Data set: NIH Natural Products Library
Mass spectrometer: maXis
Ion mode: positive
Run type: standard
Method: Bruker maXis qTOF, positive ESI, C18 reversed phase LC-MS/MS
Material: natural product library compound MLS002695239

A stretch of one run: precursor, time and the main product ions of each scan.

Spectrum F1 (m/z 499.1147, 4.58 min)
98.120 20
126.101 17
254.997 13
259.087 15
260.801 9
261.053 100
261.110 72
262.056 28
262.116 24
262.720 8
263.056 10
263.117 5
263.152 19
263.201 13
278.054 5
279.047 15
283.038 15
286.898 14
287.124 12
300.062 10
305.829 29
323.008 17
328.151 19
340.013 15
355.038 11
369.053 12
381.020 6
395.079 14
476.090 17
487.492 5
497.318 19

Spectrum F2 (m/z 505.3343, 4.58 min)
137.055 6
156.952 6
173.082 5
175.038 9
176.114 3
197.042 3
239.074 11
265.100 5
265.145 4
268.190 4
312.176 6
313.034 7
317.774 6
324.992 9
333.359 3
340.009 7
356.818 4
371.251 6
415.188 5
417.962 4
427.258 3
430.283 3
446.875 4
456.323 8
458.558 5
464.008 6
465.278 5
472.229 4
479.989 5
505.335 100

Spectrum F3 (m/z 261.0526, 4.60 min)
96.993 100
105.031 68
112.988 69
131.089 61
133.030 73
136.994 53
150.111 73
174.091 98
178.978 66
200.919 73
203.165 47
217.071 17
233.019 46
234.961 49
239.085 61
244.066 63
247.141 73

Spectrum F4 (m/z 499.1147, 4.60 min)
148.099 19
158.962 19
166.023 21
185.886 20
222.907 17
225.043 20
236.957 13
243.084 18
258.277 17
260.107 13
260.813 9
261.054 100
261.117 52
262.062 39
262.113 15
263.063 21
263.123 21
263.155 22
267.028 16
268.060 18
270.058 15
275.878 10
276.053 37
277.010 12
279.070 17
280.072 15
301.162 19
302.092 12
302.899 26
323.022 15
344.272 15
423.014 10
426.850 19
436.739 22
444.241 18
455.325 11

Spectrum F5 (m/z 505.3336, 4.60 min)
103.062 4
128.953 5
149.059 5
155.879 4
158.018 5
213.105 4
239.076 3
242.256 4
253.185 4
266.176 4
268.236 3
269.237 4
275.227 4
276.060 6
284.046 5
287.046 5
294.192 4
313.200 4
318.914 3
327.328 3
339.818 3
377.249 4
385.063 4
403.266 4
408.909 4
413.219 3
429.115 5
451.866 4
455.414 3
458.123 5
463.344 4
464.750 4
501.512 4
503.230 3
503.284 4
505.333 100

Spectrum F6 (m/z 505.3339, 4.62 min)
188.044 3
217.059 4
236.103 4
247.895 2
250.185 2
261.868 3
265.128 3
267.167 3
284.140 2
291.905 2
296.864 2
297.993 2
302.694 2
316.856 2
325.236 3
329.077 4
331.210 2
341.088 2
355.942 3
371.258 3
372.786 3
374.814 3
393.008 4
399.967 2
407.714 3
425.440 3
430.765 3
434.213 3
435.803 2
445.306 4
460.388 3
474.284 3
492.072 3
496.275 2
503.591 2
505.334 100

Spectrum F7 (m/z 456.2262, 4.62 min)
146.117 5
155.015 14
172.104 17
186.185 13
189.773 21
221.157 14
222.916 17
230.860 9
247.022 11
253.052 9
255.098 13
260.126 13
299.104 14
323.340 6
338.157 12
355.075 8
355.777 15
356.174 100
356.389 3
357.178 62
358.187 9
360.035 6
386.869 16
413.263 17
435.325 9

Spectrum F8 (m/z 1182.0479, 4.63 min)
248.168 14
259.135 15
261.046 100
262.062 16
263.054 19
277.115 12
356.188 20
393.202 24
399.876 17
445.193 18
449.131 13
455.010 21
457.000 21
460.217 15
510.128 16
526.325 21
551.901 15
597.875 12
656.907 15
707.166 13
710.228 27
723.979 21
756.909 17
779.737 19
800.998 14
882.732 11
883.028 19
883.838 20
885.964 12
910.809 14
943.857 13
944.003 62
945.004 29
945.961 14
946.041 19
1028.909 14

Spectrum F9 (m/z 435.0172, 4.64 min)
96.103 3
105.034 12
106.891 4
112.074 7
113.081 4
113.864 3
127.900 4
132.984 3
133.029 100
134.032 16
142.065 3
149.069 3
160.087 6
163.097 3
170.058 6
187.001 3
189.100 3
199.128 3
227.128 3
237.142 23
238.149 4
239.008 4
248.030 3
257.141 5
291.878 3
305.977 4
319.917 3
334.193 9
335.203 4
336.206 5
417.018 4

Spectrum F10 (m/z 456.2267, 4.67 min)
105.037 5
105.994 6
108.882 6
109.040 6
134.032 11
153.091 6
158.058 7
160.086 5
172.164 7
178.023 7
189.020 5
214.024 5
223.032 8
235.010 6
237.147 6
254.006 5
259.125 11
261.840 8
264.060 6
286.938 6
291.070 5
292.875 6
303.980 6
312.140 5
329.904 6
339.224 6
343.308 6
356.062 6
356.176 100
357.179 25
357.702 6
358.182 7
363.340 7
366.149 5
426.982 6
445.971 6

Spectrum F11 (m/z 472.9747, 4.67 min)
111.080 20
121.994 17
133.029 100
133.067 30
168.073 31
188.075 26
199.055 21
200.073 20
230.879 3
239.070 15
246.044 22
254.139 20
257.900 26
272.034 6
290.059 36
290.171 19
293.063 18
297.214 23
299.975 6
303.973 18
305.977 23
306.982 18
315.144 18
328.182 19
333.955 21
337.013 12
341.232 18
342.811 22
372.145 14
379.941 19
383.943 28
385.380 20
431.212 26
457.382 28

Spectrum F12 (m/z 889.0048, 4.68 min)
120.027 4
133.029 5
140.846 4
151.085 5
196.210 5
216.058 5
225.156 5
259.116 4
265.962 4
266.959 4
278.785 4
338.161 4
356.177 100
356.893 7
357.180 32
358.184 6
361.991 4
362.203 4
367.773 4
372.018 4
383.339 5
388.139 4
453.979 4
455.002 65
455.924 4
456.007 13
456.230 59
456.999 42
457.178 7
457.231 29
457.998 8
458.255 4
459.014 4
472.994 4
495.930 4
514.932 4

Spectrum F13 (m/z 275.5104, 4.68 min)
96.000 29
105.033 24
120.958 39
120.987 23
121.994 65
125.978 29
130.067 43
133.030 100
135.033 31
139.992 13
143.888 4
155.975 30
160.903 7
168.923 26
170.063 29
187.938 19
188.913 22
188.957 42
189.949 34
194.036 28
198.059 33
199.961 26
201.950 27
203.977 33
229.034 26
235.117 26
243.093 30
244.937 24
256.033 32
261.936 48
271.079 32
273.138 26
273.174 29

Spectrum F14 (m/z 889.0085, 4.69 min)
117.987 5
155.956 4
182.091 5
197.970 5
236.899 5
269.234 8
278.918 5
283.302 5
307.091 5
354.884 5
355.342 5
356.175 68
357.017 6
357.181 16
373.178 6
392.938 5
397.119 5
412.390 4
418.153 5
419.188 4
423.276 5
435.031 6
449.476 5
451.900 7
453.984 5
455.004 83
456.005 29
456.145 4
456.230 70
457.000 100
457.233 7
458.000 18
459.000 5
520.089 5
585.930 5
590.966 5

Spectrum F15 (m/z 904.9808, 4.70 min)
257.124 28
264.928 32
295.925 31
310.823 21
310.943 22
330.230 24
339.799 39
349.245 24
358.873 36
365.042 27
380.861 26
389.065 23
391.814 48
415.199 24
418.784 20
423.055 20
454.998 28
456.219 30
457.001 81
469.176 28
471.125 26
471.982 28
472.190 24
472.233 24
472.970 100
473.219 40
473.979 25
475.968 35
476.233 28
476.989 30
489.973 37
670.908 21
685.123 48
698.724 26
720.124 27
856.394 35

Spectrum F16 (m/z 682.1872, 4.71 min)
120.965 12
133.028 11
194.050 12
211.090 13
212.243 15
248.143 10
250.177 100
251.064 10
251.183 12
252.195 14
252.735 9
310.230 10
312.003 10
325.951 14
334.967 9
356.169 30
357.182 11
390.012 12
397.178 10
421.934 14
429.861 14
446.807 14
454.998 69
456.004 37
456.219 21
456.995 37
457.040 24
457.178 18
457.216 13
458.021 18
461.940 15
463.027 16
485.972 15
553.975 10
614.250 13
667.433 13

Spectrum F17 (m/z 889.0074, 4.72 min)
133.028 7
138.925 8
173.132 7
204.928 9
221.131 8
271.988 11
277.819 8
292.025 8
305.148 7
330.039 9
356.180 21
360.206 7
370.331 9
371.140 8
397.857 7
425.450 7
430.981 8
442.921 8
453.704 11
455.004 100
456.000 44
456.220 17
456.362 10
456.902 9
457.001 87
457.228 8
458.010 32
458.228 9
459.011 8
475.040 8
488.974 7
543.268 12
608.694 7
733.210 8
800.888 9
840.927 8

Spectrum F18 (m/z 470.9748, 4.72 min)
105.033 11
105.084 9
126.056 27
133.031 100
134.036 32
176.984 22
190.108 28
200.113 32
206.990 20
243.795 41
247.241 23
281.790 23
295.898 29
304.002 39
325.901 24
329.927 25
335.933 19
337.994 29
350.873 26
383.952 18
391.945 24
396.160 30
423.207 28
425.889 10
430.068 38
432.374 24
433.356 29
446.976 31
449.053 33
462.980 20
465.940 19
469.193 24

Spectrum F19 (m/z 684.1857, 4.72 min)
109.013 16
207.039 15
213.151 20
249.167 14
250.179 100
251.005 18
251.180 19
252.182 15
314.021 13
332.992 11
339.176 17
343.154 13
352.033 12
356.181 19
417.832 15
425.856 16
455.000 47
456.007 11
456.919 12
456.969 16
456.999 57
458.004 43
459.002 12
476.981 12
478.974 17
489.983 16
512.231 11
523.809 11
529.289 16
536.005 11
545.320 10
617.095 11
644.981 19
646.929 11
658.869 11
681.389 10

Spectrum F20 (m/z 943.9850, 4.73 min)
133.031 19
177.111 20
194.999 19
213.108 23
222.944 20
237.945 18
295.980 17
313.278 20
325.100 17
378.105 17
394.810 18
395.083 28
415.202 18
416.215 18
424.974 16
438.846 16
455.005 25
455.998 27
457.008 21
457.996 14
460.777 16
474.069 14
477.038 24
504.951 15
507.001 17
511.215 100
512.231 48
513.229 34
515.266 16
581.263 16
583.232 18
638.060 18
669.981 15
674.714 19
712.337 19
724.913 15

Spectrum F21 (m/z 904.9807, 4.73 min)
133.090 32
212.081 32
243.945 35
244.831 32
249.069 28
276.709 30
301.965 27
345.207 24
347.133 29
379.135 34
414.799 33
435.804 28
455.003 34
457.010 27
469.159 34
470.979 100
471.987 73
472.981 32
472.988 49
473.976 49
474.264 44
474.988 28
475.365 25
475.973 38
477.304 25
510.916 35
514.982 25
528.447 29
534.402 29
565.252 27
572.236 40
587.310 27
601.093 33
642.981 26
703.758 42
703.848 26

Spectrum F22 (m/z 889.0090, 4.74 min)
248.877 2
356.173 4
454.508 3
455.003 100
456.003 28
456.228 3
457.001 99
458.004 25
458.175 2
459.003 4
462.993 2
473.024 2
474.993 3

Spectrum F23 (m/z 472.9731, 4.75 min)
97.044 14
105.035 21
106.037 10
113.928 10
124.002 9
130.029 12
133.029 100
134.034 29
188.004 10
196.048 12
198.988 11
216.073 13
226.044 10
255.913 13
271.312 11
272.034 12
273.036 10
288.941 10
290.035 11
290.924 11
291.049 15
303.978 16
304.977 9
305.979 18
306.007 12
318.775 15
339.957 12
351.122 12
361.904 10
379.942 12
388.214 10
393.147 10
428.958 12
434.998 11
463.008 16
464.999 10

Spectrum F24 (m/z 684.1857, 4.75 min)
133.029 8
146.941 5
172.786 5
209.964 6
216.052 7
216.096 6
216.199 11
217.136 6
219.046 7
224.831 8
237.920 5
249.122 7
249.157 7
249.902 6
250.179 100
251.121 6
251.181 21
253.118 6
253.198 6
255.948 5
272.119 5
322.060 6
381.218 5
381.938 6
384.934 5
391.121 5
428.892 5
437.700 6
455.004 27
456.004 26
457.000 35
458.007 9
459.018 5
474.012 5
563.894 6
681.424 6

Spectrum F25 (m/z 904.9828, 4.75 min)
132.982 9
133.028 12
140.001 12
241.040 8
307.785 8
311.859 8
319.974 9
352.892 8
359.209 11
388.987 12
389.210 8
393.466 9
398.921 8
406.293 8
432.477 10
439.263 11
455.008 10
455.244 10
463.995 10
469.658 8
470.977 92
471.980 32
472.972 100
473.128 11
473.966 34
475.269 8
475.973 9
476.975 12
479.806 10
493.013 9
511.118 9
638.990 8
642.925 9
738.121 12
788.896 10
887.375 9

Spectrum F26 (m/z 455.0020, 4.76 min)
99.926 16
105.033 22
106.033 17
111.084 15
133.028 100
134.030 40
135.033 18
142.091 15
161.988 17
163.005 15
172.078 16
191.929 18
197.065 22
198.064 14
202.053 16
210.021 14
227.915 18
229.013 14
234.074 14
236.933 14
238.015 27
239.904 15
254.015 16
272.019 16
303.970 20
305.916 20
305.975 35
323.920 15
337.210 18
353.961 25
361.271 15
371.891 14
373.967 15
374.973 15
379.944 15
418.238 14

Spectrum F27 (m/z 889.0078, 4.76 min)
133.031 5
206.011 3
215.920 3
217.221 3
229.122 3
236.887 2
291.161 3
305.909 3
305.964 3
318.686 3
353.270 3
369.385 4
374.652 3
379.351 3
414.960 3
422.028 2
427.413 3
428.970 3
429.201 3
435.749 3
446.975 3
452.982 3
453.119 3
454.500 3
455.001 100
455.210 3
456.009 26
456.230 3
457.001 98
457.173 3
458.001 36
462.988 3
463.485 4
478.981 3
539.599 3
551.971 3

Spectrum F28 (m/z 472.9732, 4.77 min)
95.105 16
105.039 13
133.029 100
133.060 24
133.985 16
134.026 5
143.924 16
187.066 8
209.002 10
250.169 18
257.967 15
275.111 12
303.987 13
308.040 12
309.043 17
313.985 12
315.939 12
331.207 14
347.158 14
352.018 18
368.892 14
388.205 11
389.214 16
426.957 10
428.970 14
440.172 16
455.176 15
458.980 8

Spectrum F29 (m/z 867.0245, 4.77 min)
133.028 100
134.033 14
199.061 16
206.809 15
208.889 15
249.273 15
305.969 15
431.187 11
432.204 16
435.238 13
435.279 16
446.147 11
454.991 12
455.244 23
456.251 13
456.994 17
457.093 15
467.986 12
471.229 10
494.335 13
511.230 10
527.088 12
542.859 10
555.304 15
588.245 21
627.171 15
636.803 11
646.755 10
648.939 13
676.512 11
679.632 16
691.849 11
694.065 17
717.109 11
735.862 11
777.310 10

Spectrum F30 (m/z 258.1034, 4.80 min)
109.044 100
110.048 19
110.918 7
113.898 11
132.906 18
157.186 6
163.018 16
165.039 21
166.983 20
168.928 19
173.074 29
177.989 16
180.007 19
191.114 26
195.049 17
198.180 21
199.139 17
216.035 17
227.033 24
242.095 12
246.100 25
252.141 18

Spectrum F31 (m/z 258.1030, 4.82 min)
107.066 23
109.046 100
109.077 31
110.050 48
121.995 43
127.041 34
133.991 34
158.053 41
163.122 35
165.034 31
166.978 33
167.045 40
168.052 43
173.045 22
181.085 37
183.043 34
185.062 30
188.063 21
195.049 33
198.917 7
201.028 26
212.094 25
213.061 30
225.049 37
225.073 40
246.112 25
250.122 31
253.086 37
253.127 40

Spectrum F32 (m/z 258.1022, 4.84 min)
109.043 100
110.088 10
119.022 36
136.013 29
140.952 33
142.013 7
161.052 30
162.061 27
168.068 15
170.915 12
175.984 34
187.047 26
206.071 39
218.090 22
219.088 22
221.089 19
227.054 24
230.105 27
244.053 34
249.081 7
250.119 27

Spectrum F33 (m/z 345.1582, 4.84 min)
120.045 10
130.827 26
156.082 16
160.116 36
184.181 30
216.954 20
219.046 34
227.111 23
236.109 32
240.232 100
241.229 28
241.253 21
245.113 49
261.144 17
267.099 9
281.102 25
324.131 32
324.210 5
325.200 18

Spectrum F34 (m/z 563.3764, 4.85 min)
107.964 3
109.044 2
112.080 3
123.091 2
133.161 2
140.980 2
145.043 2
146.024 4
146.042 3
204.079 2
206.918 3
222.094 2
240.849 2
244.131 3
265.096 27
271.204 5
279.117 3
281.837 3
293.091 10
294.096 5
327.163 2
332.875 2
335.214 3
337.115 2
357.400 3
375.897 2
437.084 3
455.923 2
467.659 2
469.512 2
488.507 2
493.994 2
519.512 2
523.607 2
553.221 2
563.376 100

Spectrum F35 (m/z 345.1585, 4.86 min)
109.106 28
120.045 22
131.043 23
140.914 14
179.047 34
183.176 27
184.184 22
201.232 18
224.998 23
239.085 18
240.233 100
240.880 10
241.235 40
243.146 17
245.104 44
246.110 19
252.211 24
255.025 15
265.070 30
269.149 8
278.117 10
286.794 21
298.172 18
320.869 5

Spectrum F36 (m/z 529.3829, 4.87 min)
95.084 19
109.046 24
112.076 32
113.847 11
123.117 23
179.783 23
183.153 16
211.145 20
225.133 19
242.097 15
251.178 15
256.174 19
259.222 19
273.082 23
279.972 18
280.209 13
302.106 15
308.187 10
308.211 14
311.153 13
336.210 100
337.216 19
355.049 18
400.490 17
404.002 27
407.100 26
430.213 15
433.117 14
433.264 15
433.306 20
434.268 15
482.338 12
482.430 18
484.390 14
527.304 11
529.382 17

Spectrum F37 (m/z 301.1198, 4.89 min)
103.052 100
110.004 62
113.113 49
119.009 60
132.048 53
146.028 49
152.034 55
163.053 38
169.009 42
177.027 59
179.040 41
183.172 46
185.001 39
193.048 49
198.122 37
201.002 97
206.009 43
207.179 42
214.013 42
214.082 48
216.140 40
218.082 61
218.770 38
220.020 34
221.037 39
222.080 57
224.071 63
237.013 51
240.232 44
241.041 52
243.035 38
247.092 53
255.029 49
273.036 63
291.148 41
296.062 39

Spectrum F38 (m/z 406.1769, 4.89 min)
120.041 34
120.063 9
146.025 30
147.033 32
174.068 16
188.050 35
222.929 21
242.963 12
247.082 25
265.100 100
266.099 20
267.110 20
287.114 19
301.125 36
317.119 10
323.080 29
323.223 41
326.320 3
328.151 18
403.243 11

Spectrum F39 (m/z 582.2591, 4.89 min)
120.106 9
146.025 9
163.041 7
164.072 8
197.050 7
222.041 9
265.098 100
266.102 13
269.754 8
277.066 8
293.096 46
293.183 32
294.099 17
309.151 8
310.114 10
310.145 10
314.087 10
315.083 22
316.389 8
327.163 14
335.125 9
337.143 7
356.330 8
358.113 8
400.162 24
419.902 7
423.223 14
440.180 7
445.211 7
465.188 7
469.392 8
471.464 7
488.156 15
551.230 8
574.250 7
577.694 8

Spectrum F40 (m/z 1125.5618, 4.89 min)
107.968 3
122.165 3
127.084 3
131.984 2
158.122 3
172.055 3
183.995 3
192.191 3
195.061 3
196.076 2
199.101 3
209.066 2
219.103 3
228.283 3
237.770 3
239.000 2
251.156 2
253.749 3
260.261 3
264.058 3
265.098 59
266.103 16
267.103 6
271.205 18
272.204 6
293.094 100
294.096 17
294.134 3
295.101 4
313.000 3
406.179 26
407.179 5
563.283 5
582.266 3
585.273 3
586.280 4
